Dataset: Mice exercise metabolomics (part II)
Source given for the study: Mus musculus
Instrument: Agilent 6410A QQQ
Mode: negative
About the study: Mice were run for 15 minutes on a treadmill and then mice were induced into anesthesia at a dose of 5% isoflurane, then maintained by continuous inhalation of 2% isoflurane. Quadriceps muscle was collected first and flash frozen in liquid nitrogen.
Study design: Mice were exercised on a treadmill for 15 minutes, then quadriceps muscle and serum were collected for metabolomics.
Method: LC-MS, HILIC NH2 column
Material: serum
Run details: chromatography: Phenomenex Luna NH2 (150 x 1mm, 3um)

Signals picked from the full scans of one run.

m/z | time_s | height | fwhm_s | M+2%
364.895 | 1087 | 3.8e3 | 15 | -
292.896 | 1088 | 3.4e3 | 89 | -
286.916 | 1089 | 1.7e4 | 105 | -
172.964 | 1090 | 1.4e4 | 7 | -
312.911 | 1090 | 3.3e3 | 89 | -
175.050 | 1091 | 8.9e3 | 7 | -
154.951 | 1092 | 6.6e3 | 100 | -
232.928 | 1093 | 2.6e4 | 19 | -
208.938 | 1093 | 2.1e4 | 19 | -
292.894 | 1093 | 3.4e3 | 19 | -
207.076 | 1094 | 5.6e3 | 7 | -
286.915 | 1096 | 1.7e4 | 18 | -
364.891 | 1096 | 3.6e3 | 6 | -
234.926 | 1097 | 3.8e3 | 57 | -
248.976 | 1097 | 2.5e3 | 36 | -
195.814 | 1098 | 2.5e3 | 32 | -
487.286 | 1099 | 2.9e3 | 268 | -
209.937 | 1099 | 2.4e3 | 19 | -
275.021 | 1101 | 3.0e4 | 8 | -
297.004 | 1101 | 3.0e3 | 5 | -
257.823 | 1101 | 2.5e3 | 21 | -
255.237 | 1102 | 4.5e3 | 38 | -
210.935 | 1103 | 9.1e3 | 19 | -
364.893 | 1105 | 3.0e3 | 11 | -
258.924 | 1106 | 4.3e3 | 36 | -
175.046 | 1107 | 1.0e4 | 36 | -
207.072 | 1107 | 6.0e3 | 36 | -
172.961 | 1108 | 1.4e4 | 36 | -
255.826 | 1109 | 2.4e3 | 32 | -
197.811 | 1112 | 3.0e3 | 36 | -
191.022 | 1114 | 2.9e5 | 10 | 2
742.071 | 1114 | 7.1e4 | 8 | 7
173.011 | 1114 | 3.1e4 | 10 | -
294.996 | 1114 | 2.1e4 | 10 | 7
620.022 | 1114 | 1.8e4 | 8 | 6
372.974 | 1114 | 1.1e4 | 10 | 12
117.022 | 1114 | 7.8e3 | 10 | -
129.022 | 1114 | 7.8e3 | 10 | -
764.052 | 1114 | 7.4e3 | 8 | 10
111.011 | 1114 | 7.2e3 | 10 | -
155.000 | 1114 | 6.7e3 | 11 | -
294.000 | 1114 | 5.6e3 | 9 | -
147.033 | 1114 | 4.3e3 | 10 | -
371.980 | 1114 | 2.9e3 | 6 | -
371.976 | 1115 | 2.9e3 | 7 | -
309.509 | 1115 | 2.4e3 | 8 | -
431.117 | 1119 | 3.2e3 | 8 | -
197.043 | 1120 | 1.2e5 | 8 | -
301.017 | 1120 | 2.5e4 | 8 | 7
378.994 | 1120 | 2.4e4 | 9 | 10
116.029 | 1120 | 1.5e4 | 8 | -
300.020 | 1120 | 7.6e3 | 8 | -
417.101 | 1120 | 7.0e3 | 8 | -
377.998 | 1120 | 6.7e3 | 8 | -
196.040 | 1120 | 2.8e3 | 8 | -
134.040 | 1120 | 2.7e3 | 8 | -
179.033 | 1120 | 2.3e3 | 8 | -
456.972 | 1121 | 2.7e3 | 8 | -
184.989 | 1123 | 1.3e4 | 8 | -
234.926 | 1127 | 2.9e3 | 8 | -
287.918 | 1129 | 2.3e3 | 7 | -
184.991 | 1134 | 1.6e4 | 9 | -
255.237 | 1134 | 3.8e3 | 10 | -
197.811 | 1137 | 2.7e3 | 20 | -
172.964 | 1138 | 1.5e4 | 13 | -
312.913 | 1138 | 3.6e3 | 13 | -
175.047 | 1139 | 1.0e4 | 42 | -
247.045 | 1139 | 5.0e3 | 45 | -
210.935 | 1140 | 9.0e3 | 29 | -
336.903 | 1140 | 4.6e3 | 28 | -
310.905 | 1141 | 2.4e3 | 20 | -
287.915 | 1142 | 2.8e3 | 36 | -
207.073 | 1145 | 6.3e3 | 34 | -
209.936 | 1145 | 2.5e3 | 12 | -
292.895 | 1146 | 3.2e3 | 32 | -
322.933 | 1152 | 7.9e3 | 8 | -
167.982 | 1152 | 7.9e3 | 8 | -
400.909 | 1152 | 2.7e3 | 8 | -
148.968 | 1152 | 2.5e3 | 8 | -
166.979 | 1153 | 1.3e4 | 8 | -
78.963 | 1153 | 8.3e3 | 7 | -
323.936 | 1153 | 5.8e3 | 7 | 10
245.960 | 1153 | 4.1e3 | 7 | -
156.943 | 1153 | 3.9e3 | 8 | -
226.946 | 1153 | 3.1e3 | 8 | -
227.949 | 1153 | 2.5e3 | 7 | -
401.912 | 1153 | 2.5e3 | 8 | -
287.918 | 1162 | 2.5e3 | 13 | -
136.940 | 1163 | 2.4e3 | 45 | -
191.025 | 1164 | 6.7e3 | 12 | -
426.026 | 1165 | 5.3e4 | 8 | 3
448.007 | 1165 | 3.6e3 | 8 | -
194.911 | 1166 | 2.6e3 | 59 | -
258.926 | 1171 | 5.3e3 | 12 | -
232.931 | 1174 | 2.3e4 | 15 | -
197.813 | 1174 | 2.7e3 | 24 | -
310.904 | 1174 | 2.5e3 | 14 | -
234.925 | 1175 | 3.7e3 | 54 | -
292.895 | 1175 | 3.2e3 | 49 | -
208.937 | 1176 | 2.1e4 | 115 | -
191.022 | 1176 | 4.4e3 | 30 | -
210.937 | 1177 | 8.7e3 | 18 | -
286.915 | 1178 | 1.6e4 | 50 | -
175.047 | 1178 | 9.6e3 | 12 | -
247.044 | 1178 | 4.5e3 | 80 | -
232.928 | 1180 | 2.5e4 | 115 | -
210.935 | 1181 | 9.4e3 | 79 | -
209.937 | 1181 | 2.5e3 | 53 | -
288.913 | 1183 | 7.3e3 | 73 | -
310.908 | 1184 | 2.8e3 | 10 | -
297.826 | 1184 | 2.5e3 | 37 | -
233.928 | 1186 | 4.0e3 | 132 | -
136.939 | 1188 | 3.1e3 | 39 | -
345.012 | 1196 | 7.9e3 | 9 | -
338.994 | 1197 | 1.2e4 | 9 | -
197.810 | 1197 | 2.6e3 | 32 | -
172.964 | 1199 | 1.5e4 | 9 | -
234.928 | 1199 | 3.7e3 | 11 | -
286.918 | 1200 | 1.4e4 | 9 | -
255.234 | 1201 | 3.4e3 | 13 | -
330.924 | 1202 | 2.3e3 | 18 | -
330.922 | 1203 | 2.7e3 | 113 | -
233.926 | 1204 | 4.2e3 | 13 | -
287.913 | 1204 | 2.5e3 | 19 | -
310.906 | 1204 | 2.3e3 | 26 | -
364.893 | 1205 | 3.6e3 | 59 | -
255.238 | 1208 | 3.8e3 | 11 | -
191.023 | 1211 | 3.2e3 | 37 | -
808.121 | 1212 | 7.8e4 | 9 | 12
830.102 | 1212 | 8.3e3 | 8 | -
442.021 | 1213 | 3.4e4 | 9 | 3
403.560 | 1213 | 2.8e4 | 9 | -
207.072 | 1218 | 6.1e3 | 85 | -
287.915 | 1220 | 2.6e3 | 41 | -
209.938 | 1221 | 2.4e3 | 36 | -
255.235 | 1223 | 3.6e3 | 25 | -
292.891 | 1223 | 3.0e3 | 8 | -
258.924 | 1224 | 6.3e3 | 66 | -
310.906 | 1225 | 2.6e3 | 31 | -
175.046 | 1226 | 1.1e4 | 59 | 7
172.961 | 1229 | 1.9e4 | 115 | -
234.925 | 1231 | 3.6e3 | 30 | -
197.810 | 1231 | 2.6e3 | 28 | -
330.923 | 1235 | 2.8e3 | 25 | -
258.925 | 1236 | 6.1e3 | 4 | -
136.940 | 1236 | 2.9e3 | 45 | -
967.003 | 1238 | 2.3e3 | 391 | -
208.940 | 1239 | 1.9e4 | 18 | -
154.952 | 1239 | 9.5e3 | 13 | -
396.868 | 1239 | 2.6e3 | 98 | -
955.973 | 1242 | 2.1e4 | 394 | -
336.902 | 1242 | 6.3e3 | 104 | -
154.953 | 1248 | 8.9e3 | 9 | -
330.925 | 1248 | 2.8e3 | 9 | -
234.930 | 1249 | 3.4e3 | 9 | -
286.915 | 1250 | 1.4e4 | 12 | -
980.017 | 1251 | 5.6e4 | 393 | -
208.940 | 1251 | 1.9e4 | 9 | -
210.937 | 1251 | 8.2e3 | 9 | -
966.001 | 1251 | 7.9e3 | 391 | -
258.926 | 1251 | 7.0e3 | 9 | -
312.911 | 1251 | 4.4e3 | 85 | -
258.925 | 1261 | 7.5e3 | 6 | -
255.237 | 1262 | 3.5e3 | 6 | -
173.962 | 1263 | 2.4e3 | 6 | -
310.907 | 1264 | 2.8e3 | 7 | -
286.916 | 1265 | 1.5e4 | 38 | -
210.936 | 1265 | 7.9e3 | 6 | -
234.927 | 1265 | 3.1e3 | 6 | -
208.938 | 1267 | 1.8e4 | 103 | -
210.940 | 1269 | 8.2e3 | 10 | -
292.899 | 1269 | 3.0e3 | 9 | -
232.928 | 1270 | 2.4e4 | 51 | -
312.912 | 1270 | 5.1e3 | 49 | -
234.930 | 1272 | 3.3e3 | 11 | -
287.917 | 1272 | 2.4e3 | 13 | -
255.238 | 1273 | 3.5e3 | 7 | -
258.928 | 1274 | 7.1e3 | 10 | -
330.926 | 1274 | 3.0e3 | 9 | -
154.952 | 1275 | 1.0e4 | 19 | -
288.913 | 1278 | 7.0e3 | 49 | -
364.893 | 1279 | 3.3e3 | 103 | -
234.926 | 1280 | 3.7e3 | 35 | -
287.915 | 1284 | 2.5e3 | 23 | -
247.045 | 1286 | 4.3e3 | 37 | -
292.895 | 1289 | 3.9e3 | 34 | -
527.972 | 1298 | 3.5e3 | 10 | -
426.026 | 1298 | 2.8e3 | 11 | -
174.960 | 1298 | 2.4e3 | 12 | -
505.991 | 1299 | 2.5e4 | 9 | 4
173.962 | 1299 | 2.6e3 | 36 | -
247.045 | 1300 | 4.2e3 | 48 | -
292.897 | 1300 | 3.0e3 | 7 | -
209.942 | 1304 | 2.5e3 | 7 | -
337.901 | 1311 | 2.4e3 | 54 | -
288.916 | 1312 | 6.4e3 | 9 | -
173.964 | 1312 | 2.5e3 | 16 | -
255.240 | 1314 | 3.6e3 | 9 | -
234.926 | 1317 | 3.6e3 | 31 | -
286.916 | 1320 | 1.3e4 | 67 | -
209.937 | 1321 | 2.4e3 | 66 | -
314.909 | 1321 | 2.4e3 | 26 | -
136.940 | 1323 | 3.6e3 | 97 | -
232.929 | 1328 | 2.3e4 | 47 | -
233.927 | 1328 | 4.2e3 | 59 | -
288.913 | 1331 | 6.6e3 | 33 | -
287.915 | 1333 | 2.4e3 | 20 | -
173.960 | 1338 | 2.8e3 | 26 | -
233.929 | 1339 | 4.1e3 | 109 | -
330.926 | 1339 | 3.4e3 | 14 | -
154.951 | 1341 | 1.2e4 | 80 | -
207.073 | 1341 | 7.4e3 | 86 | -
287.916 | 1345 | 2.4e3 | 71 | -
247.048 | 1346 | 4.0e3 | 15 | -
521.987 | 1347 | 1.6e4 | 11 | 5
292.895 | 1351 | 3.6e3 | 45 | -
247.046 | 1352 | 4.3e3 | 10 | -
234.928 | 1352 | 3.0e3 | 13 | -
310.907 | 1354 | 2.4e3 | 26 | -
172.961 | 1355 | 2.3e4 | 100 | -
337.904 | 1355 | 2.5e3 | 37 | -
257.929 | 1355 | 2.5e3 | 14 | -
258.929 | 1356 | 8.7e3 | 10 | -
330.927 | 1356 | 3.3e3 | 10 | -
175.047 | 1358 | 1.3e4 | 47 | -
154.954 | 1359 | 1.2e4 | 10 | -
312.915 | 1359 | 5.2e3 | 10 | -
288.915 | 1360 | 6.2e3 | 13 | -
173.963 | 1360 | 2.6e3 | 18 | -
174.960 | 1360 | 2.4e3 | 50 | -
175.050 | 1361 | 1.2e4 | 10 | -
255.238 | 1361 | 3.7e3 | 32 | -
136.943 | 1361 | 3.6e3 | 7 | -
119.035 | 1365 | 2.3e3 | 135 | -
364.896 | 1369 | 2.7e3 | 4 | -
288.917 | 1370 | 6.0e3 | 12 | -
234.927 | 1371 | 3.6e3 | 49 | -
247.046 | 1374 | 4.2e3 | 22 | -
174.963 | 1375 | 2.8e3 | 16 | -
207.076 | 1376 | 7.0e3 | 12 | -
136.944 | 1377 | 3.9e3 | 15 | -
396.869 | 1382 | 4.3e3 | 167 | -
255.238 | 1382 | 3.3e3 | 48 | -
210.936 | 1385 | 7.5e3 | 78 | -
207.073 | 1386 | 7.1e3 | 11 | -
337.903 | 1390 | 2.7e3 | 111 | -
258.926 | 1391 | 9.6e3 | 42 | -
292.897 | 1391 | 3.5e3 | 40 | -
174.960 | 1391 | 2.8e3 | 30 | -
247.048 | 1392 | 4.5e3 | 11 | -
247.046 | 1398 | 4.6e3 | 40 | -
136.941 | 1400 | 3.9e3 | 31 | -
173.961 | 1400 | 3.2e3 | 14 | -
310.907 | 1401 | 2.3e3 | 28 | -
173.963 | 1402 | 3.2e3 | 36 | -
174.962 | 1407 | 2.7e3 | 8 | -
335.907 | 1408 | 2.8e3 | 111 | -
330.923 | 1410 | 4.4e3 | 110 | -
257.929 | 1410 | 2.9e3 | 79 | -
172.966 | 1411 | 2.5e4 | 23 | -
210.940 | 1411 | 7.0e3 | 13 | -
154.955 | 1414 | 1.5e4 | 23 | -
364.894 | 1414 | 2.9e3 | 61 | -
288.914 | 1415 | 6.4e3 | 70 | -
314.910 | 1415 | 2.9e3 | 101 | -
208.942 | 1417 | 1.5e4 | 23 | -
292.900 | 1417 | 3.1e3 | 9 | -
207.075 | 1420 | 8.2e3 | 34 | -
255.241 | 1420 | 3.4e3 | 12 | -
312.915 | 1421 | 6.1e3 | 18 | -
286.916 | 1422 | 1.3e4 | 118 | -
234.927 | 1422 | 3.3e3 | 17 | -
154.951 | 1426 | 1.5e4 | 79 | -
175.047 | 1426 | 1.4e4 | 79 | -
136.940 | 1426 | 3.9e3 | 36 | -
335.906 | 1426 | 2.5e3 | 76 | -
258.926 | 1427 | 1.0e4 | 18 | -
207.075 | 1428 | 7.9e3 | 6 | -
474.846 | 1428 | 2.4e3 | 130 | -
173.962 | 1429 | 3.0e3 | 12 | -
208.939 | 1431 | 1.6e4 | 69 | -
396.867 | 1432 | 4.4e3 | 23 | -
234.925 | 1437 | 3.7e3 | 17 | -
258.926 | 1438 | 1.0e4 | 12 | -
312.912 | 1438 | 5.9e3 | 62 | -
292.895 | 1438 | 3.4e3 | 30 | -
172.962 | 1439 | 2.7e4 | 79 | -
247.047 | 1440 | 5.0e3 | 7 | -
364.893 | 1440 | 3.1e3 | 156 | -
232.928 | 1441 | 2.4e4 | 53 | -
119.035 | 1443 | 3.0e3 | 92 | -
136.944 | 1444 | 4.7e3 | 12 | -
292.900 | 1448 | 3.4e3 | 7 | -
208.942 | 1450 | 1.6e4 | 12 | -
207.077 | 1450 | 7.8e3 | 12 | -
288.916 | 1450 | 5.6e3 | 14 | -
173.962 | 1452 | 3.1e3 | 37 | -
292.895 | 1455 | 3.2e3 | 5 | -
310.906 | 1456 | 2.5e3 | 31 | -
396.869 | 1462 | 4.1e3 | 150 | -
258.925 | 1463 | 9.8e3 | 36 | -
255.240 | 1463 | 3.5e3 | 9 | -
292.894 | 1464 | 3.5e3 | 11 | -
232.929 | 1467 | 2.2e4 | 45 | -
233.928 | 1468 | 3.8e3 | 34 | -
172.963 | 1469 | 2.7e4 | 43 | -
288.914 | 1469 | 5.6e3 | 10 | -
234.928 | 1469 | 3.6e3 | 45 | -
336.903 | 1472 | 9.2e3 | 213 | -
136.940 | 1472 | 4.4e3 | 34 | -
175.048 | 1475 | 1.5e4 | 43 | -
174.962 | 1476 | 3.3e3 | 6 | -
474.846 | 1477 | 2.6e3 | 118 | -
257.929 | 1478 | 2.6e3 | 34 | -
247.045 | 1480 | 4.7e3 | 36 | -
210.936 | 1482 | 7.6e3 | 36 | -
174.959 | 1482 | 2.5e3 | 7 | -
154.951 | 1483 | 1.5e4 | 34 | -
336.903 | 1483 | 8.5e3 | 11 | -
208.939 | 1484 | 1.6e4 | 32 | -
337.906 | 1486 | 2.4e3 | 9 | -
257.935 | 1491 | 2.5e3 | 7 | -
336.901 | 1494 | 8.8e3 | 18 | -
312.913 | 1494 | 6.2e3 | 47 | -
136.944 | 1495 | 4.2e3 | 18 | -
173.965 | 1495 | 3.0e3 | 13 | -
175.047 | 1496 | 1.5e4 | 34 | -
173.961 | 1497 | 3.7e3 | 38 | -
310.906 | 1497 | 2.3e3 | 38 | -
247.048 | 1498 | 4.6e3 | 9 | -
175.049 | 1500 | 1.5e4 | 9 | -
259.929 | 1500 | 2.4e3 | 20 | -
207.073 | 1501 | 9.3e3 | 34 | -
136.940 | 1501 | 4.2e3 | 34 | -
257.930 | 1501 | 2.6e3 | 27 | -
286.916 | 1503 | 1.3e4 | 19 | -
172.962 | 1504 | 2.8e4 | 34 | -
232.928 | 1504 | 2.2e4 | 34 | -
174.960 | 1504 | 2.9e3 | 30 | -
259.924 | 1507 | 2.4e3 | 19 | -
288.915 | 1509 | 6.0e3 | 43 | -
209.940 | 1509 | 2.4e3 | 19 | -
258.927 | 1510 | 9.7e3 | 19 | -
335.906 | 1510 | 2.4e3 | 39 | -
175.049 | 1512 | 1.5e4 | 27 | -
286.919 | 1512 | 1.3e4 | 27 | -
174.963 | 1512 | 2.8e3 | 23 | -
234.927 | 1515 | 3.6e3 | 38 | -
292.896 | 1515 | 3.5e3 | 55 | -
287.914 | 1518 | 2.4e3 | 14 | -
207.076 | 1520 | 8.9e3 | 21 | -
234.930 | 1520 | 2.8e3 | 23 | -
232.931 | 1522 | 2.2e4 | 21 | -
255.240 | 1522 | 3.3e3 | 27 | -
247.045 | 1523 | 5.0e3 | 14 | -
136.943 | 1524 | 4.2e3 | 19 | -
172.965 | 1525 | 2.8e4 | 23 | -
336.905 | 1525 | 9.8e3 | 38 | -
233.930 | 1525 | 3.8e3 | 46 | -
330.925 | 1528 | 4.3e3 | 27 | -
232.933 | 1529 | 2.2e4 | 10 | -
208.942 | 1530 | 1.7e4 | 27 | -
154.956 | 1531 | 1.6e4 | 10 | -
207.079 | 1532 | 8.1e3 | 8 | -
966.001 | 1535 | 7.9e3 | 408 | -
154.951 | 1541 | 1.6e4 | 95 | -
310.905 | 1542 | 2.4e3 | 30 | -
259.926 | 1545 | 2.3e3 | 62 | -
175.047 | 1546 | 1.6e4 | 47 | -
173.961 | 1546 | 3.7e3 | 23 | -
335.907 | 1546 | 2.5e3 | 26 | -
255.236 | 1547 | 2.9e3 | 11 | -
336.904 | 1550 | 8.1e3 | 22 | -
174.960 | 1550 | 3.0e3 | 51 | -
119.035 | 1553 | 2.5e3 | 92 | -
232.929 | 1560 | 2.2e4 | 51 | -
287.917 | 1560 | 2.6e3 | 89 | -
234.927 | 1561 | 3.4e3 | 51 | -
255.237 | 1564 | 3.2e3 | 43 | -
210.936 | 1565 | 7.5e3 | 51 | -
292.897 | 1567 | 3.2e3 | 31 | -
136.941 | 1570 | 4.4e3 | 62 | -
337.903 | 1570 | 2.5e3 | 76 | -
247.046 | 1572 | 5.5e3 | 45 | 39
258.925 | 1573 | 9.9e3 | 51 | -
312.912 | 1574 | 6.0e3 | 58 | -
172.962 | 1575 | 2.9e4 | 51 | -
173.962 | 1578 | 3.4e3 | 24 | -
249.044 | 1581 | 2.4e3 | 20 | -
210.938 | 1586 | 7.5e3 | 10 | -
173.964 | 1587 | 3.6e3 | 8 | -
233.928 | 1588 | 4.0e3 | 62 | -
258.928 | 1589 | 9.6e3 | 10 | -
314.910 | 1589 | 3.0e3 | 106 | -
208.939 | 1590 | 1.8e4 | 31 | -
207.075 | 1590 | 9.5e3 | 10 | -
247.050 | 1591 | 5.8e3 | 9 | -
154.953 | 1592 | 1.5e4 | 10 | -
175.049 | 1592 | 1.4e4 | 10 | -
330.924 | 1593 | 4.3e3 | 55 | -
